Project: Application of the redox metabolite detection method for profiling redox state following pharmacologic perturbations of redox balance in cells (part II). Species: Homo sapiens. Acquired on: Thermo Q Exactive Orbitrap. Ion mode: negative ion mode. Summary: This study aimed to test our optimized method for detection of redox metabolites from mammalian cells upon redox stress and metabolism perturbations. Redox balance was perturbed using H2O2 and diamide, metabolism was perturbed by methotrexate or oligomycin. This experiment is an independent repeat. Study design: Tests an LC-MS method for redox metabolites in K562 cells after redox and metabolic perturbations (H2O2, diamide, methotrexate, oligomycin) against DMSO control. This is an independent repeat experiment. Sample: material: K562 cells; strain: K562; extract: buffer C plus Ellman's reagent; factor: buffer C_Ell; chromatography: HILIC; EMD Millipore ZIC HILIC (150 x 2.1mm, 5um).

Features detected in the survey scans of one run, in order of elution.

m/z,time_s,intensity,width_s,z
98.025,393,1.8e5,13,-
176.003,393,1.8e5,11,-
168.028,393,1.5e5,11,-
131.091,393,1.2e5,26,-
394.993,393,1.2e5,15,-
183.987,393,1.1e5,11,-
203.104,393,1.1e5,13,-
253.218,393,9.6e4,36,-
394.987,393,9.3e4,7,-
368.030,393,8.8e4,11,-
234.995,393,7.6e4,7,-
213.997,393,6.8e4,9,-
608.975,393,6.7e4,12,-
84.046,393,6.6e4,9,-
297.071,395,1.6e5,11,-
203.068,396,1.1e6,15,1
338.074,396,6.4e5,11,1
119.035,396,4.7e5,24,-
137.036,396,2.5e5,13,-
154.088,396,8.5e4,61,-
268.044,396,7.4e4,20,-
227.068,396,7.1e4,9,-
394.944,396,6.5e4,8,-
275.980,396,6.2e4,21,-
121.030,398,6.8e5,69,-
226.084,398,3.0e5,10,-
359.002,398,1.4e5,15,-
301.042,398,1.1e5,11,-
273.025,398,7.4e4,11,-
172.025,398,7.3e4,13,-
193.036,398,6.6e4,26,-
101.024,400,4.4e5,24,-
128.031,400,2.0e5,15,-
324.034,400,1.2e5,20,-
317.019,400,1.1e5,8,-
342.045,400,1.1e5,18,1
185.022,400,6.8e4,9,-
318.933,402,7.8e5,8,1
146.082,402,4.9e5,15,-
155.046,402,2.4e5,13,-
387.822,402,2.3e5,12,-
316.740,402,1.8e5,7,-
396.971,402,1.6e5,9,-
189.088,402,1.6e5,15,-
389.820,402,1.4e5,9,-
153.031,402,1.3e5,17,-
319.079,402,1.2e5,21,-
394.088,402,9.4e4,10,-
265.045,402,8.8e4,12,-
215.838,402,8.7e4,11,-
335.063,402,7.3e4,18,-
435.090,402,6.7e4,12,-
300.922,403,7.7e4,7,-
259.130,404,4.8e5,12,1
190.010,404,1.7e5,22,-
293.115,404,1.1e5,14,1
215.068,404,9.5e4,22,-
105.046,404,7.3e4,48,-
142.999,406,9.5e5,9,-
75.009,406,4.7e5,9,-
149.046,406,1.5e5,15,-
280.044,406,1.1e5,16,-
172.992,406,1.1e5,13,-
246.062,409,7.4e5,18,1
593.961,409,2.0e5,20,1
87.045,409,1.9e5,154,-
171.067,409,9.8e4,98,-
143.072,409,7.5e4,102,-
296.476,409,7.2e4,15,-
161.009,411,1.0e6,13,1
99.009,411,8.9e5,17,1
180.034,411,6.7e5,13,-
353.037,411,2.9e5,11,1
235.122,411,2.4e5,92,-
296.074,411,2.0e5,10,-
425.106,411,1.5e5,12,-
354.051,411,1.4e5,11,-
372.061,411,1.4e5,12,-
334.990,411,9.2e4,19,-
185.082,411,7.7e4,50,-
158.046,411,7.4e4,20,-
362.121,411,7.1e4,12,-
233.078,412,2.3e5,13,-
385.065,412,6.8e4,30,-
192.034,413,6.0e5,24,-
171.103,413,2.3e5,115,-
170.997,413,2.1e5,15,-
143.046,413,2.0e5,13,-
205.160,413,1.2e5,104,-
396.971,413,1.2e5,9,-
157.026,413,7.8e4,11,-
217.108,413,7.5e4,13,-
280.069,414,1.2e5,12,-
122.086,415,5.7e5,13,-
384.062,415,4.7e5,20,-
159.066,415,2.3e5,15,-
366.051,415,1.9e5,23,1
129.056,415,1.6e5,111,-
151.040,415,1.1e5,102,-
117.069,415,8.0e4,11,-
459.328,415,7.8e4,30,1
171.041,415,7.1e4,28,-
294.180,415,6.2e4,38,-
85.030,417,6.8e5,39,-
112.988,417,4.4e5,26,-
116.077,417,1.7e5,13,-
325.042,417,1.1e5,10,-
152.023,417,8.9e4,13,-
242.080,417,8.2e4,15,-
369.008,417,7.3e4,29,-
304.068,420,2.4e5,14,1
458.903,420,1.6e5,20,-
460.901,420,8.8e4,20,-
178.992,420,6.9e4,56,-
269.249,420,6.6e4,36,-
155.000,420,6.3e4,17,-
426.938,421,3.4e5,4,1
100.986,422,3.1e5,113,-
194.991,422,1.9e5,37,-
122.968,422,1.2e5,41,-
95.980,422,9.1e4,102,-
405.030,423,1.8e5,9,1
115.004,424,5.1e5,15,-
187.098,424,3.8e5,17,-
173.057,424,1.7e5,15,-
213.002,424,1.6e5,20,-
236.060,424,1.2e5,13,1
387.019,424,9.5e4,17,-
188.940,424,9.2e4,35,-
343.029,424,7.0e4,11,-
166.055,426,1.1e6,46,-
91.022,426,8.8e5,85,-
81.046,426,3.2e5,113,-
391.033,426,7.7e4,23,-
129.014,426,7.1e4,15,-
96.978,426,6.7e4,54,-
213.186,426,6.0e4,91,-
289.029,428,9.5e5,16,1
114.051,428,1.4e5,15,-
384.098,428,9.1e4,24,1
223.029,428,8.6e4,47,-
85.030,430,8.2e5,35,-
355.001,430,1.8e5,15,-
233.030,430,1.5e5,15,-
245.039,430,1.4e5,14,1
152.981,430,1.0e5,37,-
282.085,430,7.8e4,15,-
167.058,430,7.3e4,100,-
525.046,430,7.0e4,19,-
206.047,430,6.8e4,17,-
260.013,430,6.1e4,11,-
112.988,433,4.9e5,15,-
120.070,433,3.8e5,13,-
784.155,433,3.7e5,17,1
365.037,433,3.5e5,63,-
114.060,433,2.8e5,13,-
391.572,433,1.7e5,15,2
239.140,433,1.4e5,51,-
226.072,433,9.7e4,11,-
373.023,433,8.1e4,12,-
228.000,433,8.0e4,11,-
154.049,433,7.4e4,9,-
88.988,433,7.1e4,95,-
157.051,433,7.1e4,104,-
244.083,433,6.2e4,9,-
347.026,435,1.1e6,52,-
208.986,435,2.8e5,11,-
429.152,435,2.1e5,31,1
115.053,435,1.9e5,11,-
288.073,435,1.9e5,6,-
169.098,435,1.7e5,102,-
177.041,435,1.1e5,13,-
411.142,435,1.0e5,9,1
235.171,435,1.0e5,110,-
294.994,435,9.8e4,22,-
137.987,435,7.6e4,26,-
238.128,435,7.1e4,51,-
138.002,435,6.0e4,11,-
187.109,437,1.4e5,13,-
398.048,437,7.5e4,9,-
114.024,437,6.6e4,13,-
339.095,437,6.2e4,4,-
242.041,439,2.2e5,25,1
290.945,439,7.0e4,16,-
303.036,439,6.9e4,15,-
336.328,439,6.0e4,56,-
99.009,441,8.0e5,13,-
573.117,441,6.4e5,15,1
105.019,441,5.8e5,6,-
286.054,441,3.9e5,16,2
376.066,441,3.3e5,21,1
174.013,441,2.2e5,54,-
163.040,441,1.9e5,9,-
265.057,441,1.1e5,15,-
595.098,441,7.0e4,14,-
287.052,441,6.8e4,13,-
265.045,442,8.9e4,13,-
372.094,443,9.4e5,12,1
391.155,443,4.2e5,14,-
229.959,443,3.7e5,15,1
